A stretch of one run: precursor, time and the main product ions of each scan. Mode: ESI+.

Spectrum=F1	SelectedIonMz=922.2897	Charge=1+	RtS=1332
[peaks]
  355.0698 : 100
  341.0177 : 49
  285.0093 : 37
  281.0509 : 33
  359.0283 : 30
  299.0615 : 25
  266.9991 : 19
  223.0639 : 13
  149.0445 : 12
  429.0902 : 9
  225.0427 : 8
  207.0321 : 5
  371.1026 : 3
  147.0657 : 3
  415.0391 : 3
  221.0841 : 3
  324.9894 : 2
  343.6979 : 2
END

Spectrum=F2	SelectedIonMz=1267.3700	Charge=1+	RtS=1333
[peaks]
  1252.1227 : 100
  1249.8848 : 74
  1181.5079 : 63
  543.5142 : 58
  1148.3345 : 58
  660.6819 : 56
  1001.1583 : 52
  775.8802 : 52
  1182.6342 : 52
  1208.8112 : 46
  1212.9916 : 45
  355.3034 : 45
  710.2860 : 39
  1199.6320 : 39
  1232.2417 : 38
  1206.7292 : 36
  1137.6725 : 34
  1123.6410 : 26
END

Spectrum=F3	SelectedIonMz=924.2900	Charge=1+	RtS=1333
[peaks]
  355.0698 : 100
  357.0669 : 74
  356.0708 : 56
  285.0098 : 43
  341.0176 : 42
  359.0289 : 36
  281.0515 : 35
  223.0632 : 26
  360.0291 : 24
  299.0611 : 24
  266.9992 : 23
  225.0438 : 19
  342.0180 : 19
  287.0067 : 17
  149.0446 : 16
  343.0164 : 16
  282.0511 : 14
  286.0089 : 14
END

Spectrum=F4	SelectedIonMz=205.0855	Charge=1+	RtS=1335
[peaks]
  148.9600 : 100
  164.0197 : 11
  145.1579 : 4
  105.1225 : 4
  163.2050 : 3
  159.0874 : 3
  177.1845 : 3
  162.1652 : 3
  120.9639 : 3
END

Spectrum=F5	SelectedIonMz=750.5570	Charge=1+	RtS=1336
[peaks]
  732.4140 : 100
  663.4745 : 65
  690.3161 : 43
  665.4470 : 32
  733.5014 : 32
  692.3239 : 30
  731.5750 : 28
  715.6703 : 28
  664.7920 : 24
  687.4243 : 22
  741.6367 : 22
  652.6430 : 20
  714.9541 : 17
  691.5620 : 17
  669.5148 : 16
  714.0573 : 16
  712.3685 : 13
  326.8962 : 12
END

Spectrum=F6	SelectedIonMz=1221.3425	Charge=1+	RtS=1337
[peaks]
  1187.1849 : 100
  429.0652 : 44
  1183.8342 : 29
  1180.0077 : 20
  1162.0729 : 17
  1105.0087 : 15
  1042.3312 : 12
  645.9460 : 10
  965.2126 : 10
  430.0199 : 9
  1186.1632 : 9
  503.0948 : 8
  1208.6383 : 8
  389.1103 : 8
  1159.9088 : 7
  1034.4270 : 7
  1174.8680 : 7
  355.1159 : 6
END

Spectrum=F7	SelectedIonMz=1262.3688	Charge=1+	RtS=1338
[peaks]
  1245.0936 : 100
  1202.9695 : 82
  1218.8921 : 52
  495.4366 : 49
  1079.5557 : 41
  1232.6851 : 28
  441.5126 : 25
  1201.4760 : 23
  1209.8453 : 18
  1053.4994 : 14
  1131.6517 : 11
  1208.1716 : 8
  1077.2279 : 8
END

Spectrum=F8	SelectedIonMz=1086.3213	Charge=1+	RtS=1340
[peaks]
  354.9509 : 100
  1038.1755 : 75
  430.1110 : 57
  355.9775 : 52
  503.0921 : 50
  504.1470 : 44
  1052.1549 : 42
  429.1150 : 40
  1037.0936 : 40
  281.0322 : 27
  1076.9816 : 26
  445.0311 : 21
  371.1265 : 17
  282.0909 : 15
  341.0882 : 15
  1069.8900 : 14
  1022.2141 : 14
  1051.1429 : 14
END

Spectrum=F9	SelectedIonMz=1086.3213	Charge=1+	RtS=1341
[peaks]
  355.0343 : 100
  429.0349 : 58
  1037.1637 : 53
  503.0013 : 52
  281.0040 : 23
  1051.1534 : 20
  371.0461 : 18
  445.1315 : 18
  341.0636 : 17
  577.0563 : 14
  1036.3628 : 11
  1067.9529 : 9
  1035.1204 : 8
  266.8254 : 8
  1050.0156 : 7
  1026.1102 : 6
  1026.8593 : 5
  1068.6887 : 5
END

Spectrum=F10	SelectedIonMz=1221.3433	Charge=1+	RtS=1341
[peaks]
  1185.5051 : 100
  1175.9799 : 64
  429.0841 : 60
  503.2181 : 53
  1085.2146 : 51
  430.1083 : 49
  1186.3024 : 40
  1135.6055 : 34
  1173.1682 : 34
  342.7788 : 32
  1144.3230 : 29
  281.1217 : 28
  1203.0020 : 28
  326.9431 : 26
  1039.7950 : 25
  1106.5001 : 23
  504.1260 : 22
  900.8519 : 20
END

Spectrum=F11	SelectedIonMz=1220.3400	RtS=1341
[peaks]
  1202.3792 : 100
  1135.4624 : 95
  1177.0695 : 84
  1166.4330 : 79
  355.0106 : 74
  1153.1456 : 73
  1162.7977 : 71
  1169.1560 : 66
  1132.8649 : 61
  1159.0736 : 60
  1031.9624 : 56
  701.7527 : 48
  1142.0242 : 47
  1089.8615 : 45
  959.6157 : 45
  990.2309 : 43
  962.9843 : 43
  1104.2743 : 41
END

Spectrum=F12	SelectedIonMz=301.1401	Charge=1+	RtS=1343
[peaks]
  240.2559 : 100
  259.9718 : 34
  170.9746 : 33
  241.1120 : 31
  197.0229 : 28
  283.1481 : 23
  179.1388 : 23
  259.3177 : 19
  266.1181 : 17
  255.1818 : 17
  272.1107 : 15
  245.1760 : 15
  260.9820 : 14
  173.1301 : 14
  284.1117 : 13
  203.1505 : 12
  241.8071 : 10
  231.0857 : 8
END

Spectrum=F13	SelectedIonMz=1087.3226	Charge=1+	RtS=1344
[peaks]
  1040.1119 : 100
  1054.1815 : 38
  355.9777 : 36
  355.0247 : 34
  1004.6576 : 27
  503.0560 : 25
  1028.2651 : 25
  429.9661 : 24
  1029.3903 : 23
  1024.2378 : 19
  431.2701 : 18
  504.3778 : 16
  429.0071 : 16
  1053.2905 : 14
  357.0578 : 14
  801.7097 : 12
  1038.6278 : 12
  1012.6326 : 12
END

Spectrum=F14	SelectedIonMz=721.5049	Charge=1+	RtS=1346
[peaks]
  703.5945 : 100
  661.3696 : 85
  685.4325 : 37
  702.6880 : 36
  636.4072 : 36
  663.3101 : 35
  704.7163 : 32
  694.6274 : 22
  647.6276 : 18
  633.5028 : 15
  674.5078 : 14
  591.3737 : 12
  646.8730 : 12
  675.4129 : 12
  686.5855 : 11
  373.3044 : 10
  343.1746 : 10
  463.3171 : 10
END

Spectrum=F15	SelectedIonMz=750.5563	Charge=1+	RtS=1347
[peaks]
  732.5787 : 100
  663.5969 : 74
  733.6029 : 65
  690.5958 : 61
  692.5098 : 53
  715.5942 : 39
  714.6112 : 37
  731.6594 : 36
  665.3129 : 25
  686.9958 : 25
  689.6050 : 25
  691.6619 : 18
  687.7205 : 18
  664.5110 : 14
  706.4976 : 14
  616.5477 : 13
  607.4080 : 11
  666.2621 : 10
END

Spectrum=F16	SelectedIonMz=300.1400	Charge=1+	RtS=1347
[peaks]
  283.1167 : 100
  282.1430 : 84
  264.1985 : 36
  256.1723 : 29
  114.0282 : 18
  254.0221 : 15
  238.2469 : 12
  94.1061 : 12
  280.3366 : 10
  212.0741 : 9
  249.1698 : 9
  229.1917 : 9
  240.0796 : 9
  149.0029 : 8
  235.9031 : 8
  177.0813 : 7
  158.0262 : 6
  245.0282 : 6
END

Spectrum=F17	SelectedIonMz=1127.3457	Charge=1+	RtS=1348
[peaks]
  1110.8367 : 100
  1109.7809 : 71
  1043.6995 : 52
  1068.7222 : 45
  1069.6925 : 31
  1119.8613 : 23
  1065.9165 : 22
  1070.7745 : 22
  1067.7095 : 20
  980.7357 : 19
  1091.7576 : 18
  687.3271 : 16
  938.9171 : 14
  577.4454 : 14
  969.8162 : 13
  746.6987 : 13
  1034.1689 : 12
  995.4203 : 12
END

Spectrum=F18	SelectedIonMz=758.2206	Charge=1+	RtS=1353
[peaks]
  281.0512 : 100
  341.0176 : 73
  299.0616 : 64
  415.0368 : 60
  149.0448 : 59
  221.0844 : 50
  359.0285 : 50
  355.0699 : 46
  225.0429 : 27
  429.0883 : 18
  147.0656 : 18
  344.9765 : 15
  239.0952 : 15
  326.9659 : 11
  285.0097 : 11
  207.0322 : 10
  475.0033 : 8
  167.0555 : 7
END

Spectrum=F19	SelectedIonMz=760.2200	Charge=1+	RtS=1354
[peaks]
  281.0511 : 100
  149.0448 : 80
  299.0616 : 65
  221.0843 : 55
  341.0174 : 51
  417.0352 : 49
  283.0482 : 46
  343.0154 : 43
  359.0284 : 42
  282.0514 : 42
  355.0697 : 37
  415.0367 : 34
  225.0430 : 34
  361.0254 : 33
  301.0591 : 29
  342.0180 : 28
  357.0676 : 27
  300.0619 : 27
END

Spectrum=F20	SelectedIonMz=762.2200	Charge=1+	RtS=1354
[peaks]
  149.0448 : 100
  283.0483 : 87
  343.0151 : 77
  281.0512 : 77
  301.0591 : 65
  417.0345 : 59
  221.0842 : 53
  282.0516 : 51
  299.0616 : 48
  361.0262 : 48
  357.0673 : 47
  151.0416 : 39
  223.0804 : 39
  342.0176 : 37
  300.0620 : 36
  341.0175 : 35
  419.0327 : 33
  418.0348 : 31
END

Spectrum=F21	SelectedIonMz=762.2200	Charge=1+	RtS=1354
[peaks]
  283.0637 : 100
  507.1564 : 98
  505.0956 : 96
  281.0631 : 62
  506.1123 : 58
  282.0626 : 55
  431.1052 : 55
  433.1019 : 35
  432.1162 : 32
  284.0861 : 31
  430.1245 : 23
  504.0886 : 22
  343.0519 : 19
  285.0619 : 18
  301.0513 : 15
  357.0778 : 15
  429.0566 : 13
  299.0105 : 12
END

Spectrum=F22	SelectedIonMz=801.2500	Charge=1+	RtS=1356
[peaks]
  713.7751 : 100
  783.9794 : 96
  741.8838 : 86
  715.9471 : 63
  687.7223 : 63
  781.7986 : 50
  782.8368 : 49
  765.7563 : 45
  674.9974 : 45
  465.4825 : 43
  697.4891 : 42
  549.7730 : 38
  528.4413 : 36
  634.5383 : 34
  754.8183 : 33
  564.6794 : 24
  672.7168 : 23
  755.7084 : 23
END

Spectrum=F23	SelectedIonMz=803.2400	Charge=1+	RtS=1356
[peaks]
  785.6954 : 100
  784.8333 : 95
  742.6920 : 62
  670.6385 : 34
  314.1810 : 29
  372.2289 : 28
  413.3962 : 27
  416.4150 : 25
  586.3252 : 24
  743.7332 : 24
  595.8883 : 23
  729.7100 : 21
  749.7655 : 20
  714.5738 : 20
  460.0202 : 19
  612.6057 : 19
  768.6665 : 18
  617.2819 : 16
END

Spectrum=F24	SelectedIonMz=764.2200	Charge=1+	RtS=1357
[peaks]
  507.0766 : 100
  283.0364 : 84
  284.0216 : 53
  506.0683 : 53
  508.0749 : 51
  433.0356 : 50
  285.0114 : 44
  509.0402 : 42
  282.0174 : 39
  432.0469 : 38
  281.0212 : 36
  505.0787 : 34
  431.0729 : 32
  434.0444 : 20
  301.0310 : 16
  435.1155 : 15
  359.0386 : 14
  344.9807 : 13
END

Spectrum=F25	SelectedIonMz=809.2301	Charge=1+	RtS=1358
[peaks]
  790.5302 : 100
  791.6204 : 94
  749.4449 : 44
  773.6646 : 41
  750.6111 : 40
  748.4106 : 32
  774.6270 : 22
  721.5414 : 22
  679.5148 : 21
  723.5213 : 18
  792.5016 : 13
  746.6672 : 13
  695.3668 : 12
  665.5757 : 12
  765.5920 : 12
  405.3049 : 12
  625.5626 : 10
  799.5671 : 10
END

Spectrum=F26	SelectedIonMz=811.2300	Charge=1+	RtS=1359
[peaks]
  793.7319 : 100
  792.9492 : 51
  726.4011 : 26
  752.8517 : 25
  794.5168 : 19
  751.5549 : 12
  767.7917 : 11
  766.6380 : 10
  705.5841 : 10
  753.6912 : 9
  681.4702 : 9
  737.6066 : 8
  774.7440 : 8
  555.5276 : 7
  693.7725 : 7
  729.9039 : 7
  606.6703 : 6
  625.7781 : 6
END

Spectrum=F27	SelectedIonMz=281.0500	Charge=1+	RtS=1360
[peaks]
  263.1307 : 100
  206.9498 : 75
  264.7747 : 29
  150.9529 : 27
  266.9852 : 25
  245.0981 : 25
  206.0660 : 23
  205.2041 : 20
  123.0138 : 11
  105.0358 : 11
  223.0819 : 11
  221.2104 : 11
  149.9109 : 10
  149.0932 : 9
  111.0669 : 8
  253.0522 : 8
  169.0342 : 8
  235.1082 : 7
END

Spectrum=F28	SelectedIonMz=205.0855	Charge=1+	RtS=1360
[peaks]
  205.0862 : 100
  149.1324 : 9
  104.0708 : 9
  161.9643 : 8
  105.8855 : 8
  142.8288 : 7
  101.9079 : 7
  161.1311 : 7
  109.9549 : 7
  137.9141 : 6
END

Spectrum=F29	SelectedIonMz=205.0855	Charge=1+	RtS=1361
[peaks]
  149.0058 : 100
  104.0621 : 16
  163.9632 : 13
  104.9574 : 8
  187.2214 : 7
  144.9931 : 6
  163.0284 : 5
  177.1842 : 4
  159.0509 : 3
  192.9641 : 3
  160.9770 : 2
END

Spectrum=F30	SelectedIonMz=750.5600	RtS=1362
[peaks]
  732.6239 : 100
  733.6908 : 57
  715.5845 : 56
  663.5956 : 56
  665.2759 : 54
  723.6617 : 50
  692.4595 : 44
  687.5883 : 32
  689.8280 : 31
  690.6131 : 27
  629.5181 : 21
  731.4101 : 19
  686.7073 : 19
  521.5116 : 19
  713.5522 : 18
  283.1525 : 18
  649.5074 : 18
  662.7840 : 16
END

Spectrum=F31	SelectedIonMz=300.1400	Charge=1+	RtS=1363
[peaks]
  283.0546 : 100
  241.1332 : 52
  282.0828 : 50
  240.1772 : 37
  170.0666 : 34
  264.0771 : 23
  258.2633 : 23
  265.1321 : 22
  235.8350 : 19
  225.1767 : 16
  167.9883 : 16
  255.9950 : 16
  254.2698 : 16
  270.0061 : 15
  123.1110 : 15
  268.3047 : 13
  164.0021 : 10
  211.2595 : 9
END

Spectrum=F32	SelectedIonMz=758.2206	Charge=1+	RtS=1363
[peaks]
  281.0509 : 100
  341.0173 : 71
  299.0613 : 65
  149.0447 : 59
  415.0365 : 58
  221.0841 : 49
  359.0284 : 48
  355.0697 : 45
  225.0426 : 28
  147.0654 : 19
  429.0879 : 19
  239.0949 : 13
  344.9756 : 12
  285.0096 : 12
  326.9655 : 11
  207.0321 : 8
  475.0034 : 6
  167.0555 : 6
END

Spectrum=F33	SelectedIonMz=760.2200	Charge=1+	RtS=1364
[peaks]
  281.0508 : 100
  149.0447 : 79
  299.0617 : 66
  341.0172 : 60
  221.0842 : 59
  417.0352 : 57
  283.0482 : 48
  282.0511 : 40
  343.0152 : 39
  359.0286 : 38
  355.0691 : 38
  415.0358 : 34
  342.0178 : 33
  301.0590 : 31
  361.0258 : 31
  225.0424 : 28
  357.0674 : 25
  147.0657 : 24
END

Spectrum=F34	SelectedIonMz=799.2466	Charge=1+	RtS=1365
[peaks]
  781.6918 : 100
  547.2957 : 66
  780.8090 : 30
  739.4494 : 30
  563.3510 : 19
  711.7810 : 18
  782.6389 : 15
  765.6411 : 15
  295.0484 : 14
  764.4783 : 12
  752.6473 : 12
  738.3951 : 12
  755.5786 : 9
  321.2547 : 9
  264.8148 : 9
  715.0494 : 9
  713.9849 : 8
  307.2874 : 8
END

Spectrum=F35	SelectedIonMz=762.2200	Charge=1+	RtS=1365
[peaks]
  505.1145 : 100
  507.1025 : 94
  283.0328 : 86
  281.0521 : 66
  282.0182 : 63
  506.0588 : 52
  431.0239 : 52
  433.1279 : 33
  432.1554 : 31
  745.0859 : 23
  504.0942 : 23
  301.0783 : 19
  502.9850 : 19
  284.0216 : 19
  343.0043 : 14
  285.0824 : 13
  430.1246 : 13
  417.0699 : 13
END

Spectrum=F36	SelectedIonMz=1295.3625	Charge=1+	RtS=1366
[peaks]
  1261.1925 : 100
  1260.5143 : 62
  354.9940 : 60
  428.9976 : 26
  504.9639 : 23
  341.9584 : 23
  431.0211 : 22
  356.0709 : 20
  1244.8386 : 20
  356.9843 : 17
  343.0286 : 15
  1037.1333 : 14
  430.1132 : 14
  504.0856 : 13
  340.9534 : 13
  1166.7101 : 10
  1259.0909 : 10
  447.2153 : 9
END

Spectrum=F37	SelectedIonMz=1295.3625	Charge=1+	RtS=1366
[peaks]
  1260.2017 : 100
  354.9800 : 26
  429.0989 : 24
  356.0638 : 20
  503.1590 : 19
  1258.4050 : 16
  1259.1172 : 12
  341.0325 : 10
  342.0021 : 9
  503.9791 : 9
  369.3040 : 9
  735.6570 : 8
  325.0185 : 7
  1244.1266 : 7
  280.9291 : 6
  1276.8302 : 6
  430.1990 : 5
  1242.8314 : 5
END

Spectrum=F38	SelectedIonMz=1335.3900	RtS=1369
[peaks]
  1277.8566 : 100
  1276.3900 : 44
  1250.1064 : 30
  1183.9333 : 19
  1022.5742 : 19
  613.5729 : 19
  1164.7026 : 17
  1112.9904 : 16
  1001.3520 : 15
  694.7626 : 15
  560.8160 : 13
  996.2531 : 9
  839.5219 : 4
  651.0090 : 4
  1163.9073 : 3
END

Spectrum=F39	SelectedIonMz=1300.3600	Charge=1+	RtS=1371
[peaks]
  489.8279 : 100
  1003.6559 : 90
  660.2869 : 83
  317.0858 : 79
  221.9906 : 78
  138.1306 : 76
  1075.1298 : 76
  119.0376 : 73
  625.4193 : 72
  308.7448 : 67
END

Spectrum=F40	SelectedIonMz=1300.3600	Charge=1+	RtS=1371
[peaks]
  1265.2882 : 100
  1282.8309 : 77
END

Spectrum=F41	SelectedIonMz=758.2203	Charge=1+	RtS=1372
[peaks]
  281.0512 : 100
  341.0176 : 72
  299.0618 : 68
  149.0449 : 61
  415.0369 : 59
  221.0844 : 51
  359.0286 : 50
  355.0700 : 47
  225.0429 : 27
  147.0656 : 19
  429.0890 : 18
  239.0951 : 14
  344.9766 : 14
  285.0099 : 13
  326.9661 : 11
  207.0323 : 8
  266.9995 : 7
  475.0036 : 7
END

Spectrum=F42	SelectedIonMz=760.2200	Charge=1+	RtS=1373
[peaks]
  281.0513 : 100
  149.0449 : 90
  299.0620 : 64
  341.0176 : 61
  221.0845 : 60
  283.0483 : 52
  417.0354 : 52
  343.0154 : 48
  359.0282 : 43
  301.0593 : 41
  355.0699 : 38
  282.0516 : 35
  357.0679 : 32
  225.0426 : 32
  361.0259 : 30
  342.0174 : 30
  147.0653 : 29
  415.0363 : 28
END

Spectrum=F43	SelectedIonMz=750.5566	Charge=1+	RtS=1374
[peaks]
  732.6063 : 100
  690.5540 : 80
  663.4870 : 64
  733.5349 : 59
  731.7930 : 55
  715.6844 : 49
  687.4412 : 39
  692.4956 : 30
  689.6641 : 28
  662.5692 : 28
  665.3875 : 21
  714.6717 : 20
  669.4058 : 20
  723.6257 : 17
  705.5149 : 16
  704.5312 : 15
  634.6390 : 15
  686.7038 : 15
END

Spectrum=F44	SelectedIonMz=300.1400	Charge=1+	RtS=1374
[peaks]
  282.1179 : 100
  283.1125 : 82
  127.0589 : 37
  257.9466 : 19
  264.1462 : 17
  254.2220 : 14
  168.1353 : 14
  135.1667 : 12
  197.8931 : 9
  111.0169 : 8
  236.1534 : 7
  298.0531 : 6
  267.0762 : 5
  171.1985 : 5
  215.1200 : 5
  270.2191 : 5
  241.2365 : 5
  174.0475 : 4
END

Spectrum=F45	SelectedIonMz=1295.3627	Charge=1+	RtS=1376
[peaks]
  1261.1687 : 100
  1277.7555 : 69
  1260.0094 : 54
  1238.0853 : 42
  1140.3264 : 42
  1245.2043 : 35
  280.9360 : 34
  354.8898 : 32
  357.0688 : 31
  1236.4243 : 29
  281.8862 : 28
  430.9894 : 25
  342.0856 : 24
  430.2067 : 24
  1287.0092 : 23
  1062.8470 : 22
  983.7039 : 22
  1137.1628 : 21
END

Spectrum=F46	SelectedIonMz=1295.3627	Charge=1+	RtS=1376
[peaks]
  1260.4778 : 100
  1259.8389 : 65
  429.1901 : 60
  354.9372 : 43
  1076.6978 : 34
  504.0377 : 33
  1258.9224 : 31
  1276.9458 : 26
  958.4642 : 25
  798.6832 : 24
  1286.6177 : 24
  918.9067 : 22
  1166.8777 : 21
  1244.3152 : 21
  503.3130 : 20
  1042.6661 : 18
  1237.8300 : 17
  1236.9033 : 17
END

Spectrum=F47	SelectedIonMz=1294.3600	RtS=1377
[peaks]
  1259.2351 : 100
  1041.9056 : 91
  1258.4043 : 71
  1275.9998 : 68
  1110.6970 : 58
  503.0559 : 43
  1017.3687 : 41
  370.9537 : 39
  1229.0240 : 37
  787.5136 : 37
  1183.9750 : 36
  343.2038 : 36
  1124.3501 : 35
  429.1638 : 33
  968.3016 : 32
  859.7584 : 32
  1042.7852 : 32
  1013.9327 : 30
END

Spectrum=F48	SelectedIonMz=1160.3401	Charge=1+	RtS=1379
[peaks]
  1141.8306 : 100
  1142.8466 : 74
  1111.2930 : 71
  429.0822 : 58
  1099.7992 : 56
  774.6894 : 36
  1098.8091 : 35
  1100.7893 : 35
  1085.8944 : 35
  881.8098 : 33
  563.4553 : 30
  893.6068 : 30
  1131.2084 : 29
  1025.9749 : 27
  1151.7781 : 26
  1040.4028 : 26
  1101.9900 : 25
  953.7505 : 25
END

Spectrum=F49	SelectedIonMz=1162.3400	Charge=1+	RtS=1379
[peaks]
  1144.0574 : 100
  1144.8651 : 71
  1104.0164 : 65
  1127.1622 : 45
  1113.3356 : 43
  1089.9949 : 43
  718.7301 : 37
  1068.1700 : 37
  841.8135 : 34
  713.8949 : 33
  267.0902 : 31
  430.3147 : 28
  1117.3694 : 26
  1030.0741 : 24
  1077.7974 : 23
  1112.2374 : 22
  1115.6084 : 22
  834.6895 : 22
END

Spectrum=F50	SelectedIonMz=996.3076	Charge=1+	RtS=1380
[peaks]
  354.9790 : 100
  371.0267 : 88
  979.7523 : 82
  444.9333 : 73
  356.0764 : 68
  446.0231 : 59
  429.0188 : 56
  266.8986 : 40
  340.9530 : 39
  430.0618 : 34
  745.3531 : 33
  519.3633 : 32
  372.0013 : 31
  939.8244 : 27
  936.8648 : 25
  978.8116 : 25
  358.8293 : 21
  961.7667 : 20
END

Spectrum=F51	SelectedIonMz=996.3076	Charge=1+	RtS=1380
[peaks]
  370.9818 : 100
  429.0536 : 74
  444.9926 : 73
  354.9642 : 65
  977.8097 : 64
  340.8880 : 36
  519.0716 : 28
  911.4619 : 26
  978.7499 : 22
  937.8661 : 22
  935.8729 : 19
  266.9317 : 19
  280.9584 : 14
  948.8688 : 14
  933.8284 : 13
  841.8005 : 12
  938.7749 : 12
  936.7652 : 10
END

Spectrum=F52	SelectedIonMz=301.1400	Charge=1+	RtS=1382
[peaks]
  240.2760 : 100
  283.2174 : 98
  244.9733 : 61
  197.0261 : 27
  171.0585 : 26
  177.0548 : 22
  284.0691 : 20
  273.2532 : 15
  230.2093 : 13
  163.0729 : 13
  241.2166 : 12
  259.2860 : 10
  169.1170 : 9
  255.2999 : 8
  187.0098 : 8
  202.1473 : 7
  175.0071 : 7
  101.0293 : 6
END

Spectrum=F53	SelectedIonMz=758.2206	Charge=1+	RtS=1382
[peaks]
  281.0511 : 100
  341.0176 : 71
  299.0616 : 65
  149.0448 : 58
  415.0368 : 55
  359.0285 : 49
  221.0843 : 47
  355.0697 : 44
  225.0428 : 25
  147.0655 : 19
  429.0885 : 18
  239.0949 : 15
  344.9763 : 14
  326.9653 : 12
  285.0095 : 12
  207.0322 : 9
  475.0024 : 7
  266.9987 : 7
END

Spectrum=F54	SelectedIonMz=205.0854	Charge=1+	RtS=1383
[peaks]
  148.9894 : 100
  104.1345 : 22
  105.0714 : 10
  187.1637 : 10
  163.9718 : 9
  133.0997 : 4
  177.2222 : 3
  147.0712 : 2
END

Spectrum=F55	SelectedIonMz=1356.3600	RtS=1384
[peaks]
  355.0004 : 100
  341.0498 : 96
  429.9545 : 85
  1338.9070 : 83
  563.0289 : 51
  1321.1976 : 51
  428.9852 : 41
  1136.0793 : 38
  520.7737 : 35
  1320.3634 : 32
  431.0450 : 30
  357.0544 : 29
  650.2203 : 28
  372.1959 : 27
  820.9445 : 25
  983.6229 : 22
  325.9210 : 22
  356.0521 : 22
END

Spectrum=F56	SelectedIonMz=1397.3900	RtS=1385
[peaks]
  1337.0197 : 100
  1311.8704 : 66
  1361.1891 : 54
  822.7411 : 53
  1297.8146 : 44
  1380.0720 : 38
  1142.9749 : 37
  1324.9663 : 35
  1206.7495 : 32
  1145.7858 : 31
  1192.0248 : 28
  1375.1517 : 28
  1319.2607 : 27
  1315.2167 : 25
  1351.0424 : 25
  1295.1952 : 23
  1141.1359 : 23
  1368.9048 : 23
END

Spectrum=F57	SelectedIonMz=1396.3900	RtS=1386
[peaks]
  1378.7423 : 100
  1162.7572 : 83
  1233.1301 : 83
  1141.1354 : 80
  1123.9626 : 80
  1231.8921 : 79
  601.0633 : 76
  1210.5217 : 68
  1107.2635 : 65
  997.7147 : 63
  1083.3057 : 61
  1335.8230 : 61
  1252.8003 : 58
  393.1057 : 53
  634.8479 : 50
  1344.5554 : 49
  1079.9833 : 47
  831.5490 : 43
END

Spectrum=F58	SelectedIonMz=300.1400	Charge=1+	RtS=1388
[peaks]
  283.0709 : 100
  282.1798 : 53
  169.1246 : 25
  225.1472 : 25
  255.1396 : 19
  254.1459 : 19
  239.2322 : 17
  239.9444 : 17
  265.1046 : 15
  241.0136 : 15
  272.1214 : 12
  258.0806 : 11
  229.1454 : 11
  109.0883 : 10
  245.1135 : 8
  212.8484 : 8
  217.0220 : 8
  268.2251 : 8
END

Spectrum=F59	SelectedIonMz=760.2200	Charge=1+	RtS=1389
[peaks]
  281.0513 : 100
  149.0448 : 94
  299.0616 : 72
  341.0175 : 69
  221.0845 : 57
  343.0151 : 53
  283.0484 : 50
  417.0339 : 45
  359.0281 : 41
  282.0517 : 38
  225.0428 : 35
  415.0361 : 33
  355.0700 : 32
  342.0190 : 31
  361.0256 : 31
  147.0659 : 30
  357.0679 : 30
  300.0612 : 28
END

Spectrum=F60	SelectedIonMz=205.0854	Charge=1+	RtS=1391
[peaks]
  148.9583 : 100
  164.0276 : 13
  105.1016 : 10
  103.9883 : 9
  163.0503 : 7
  187.0356 : 7
  121.1449 : 4
END

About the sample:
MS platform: LTQ Velos ETD
Run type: blank
Method: LC-MS/MS lipidomics positive mode
Study: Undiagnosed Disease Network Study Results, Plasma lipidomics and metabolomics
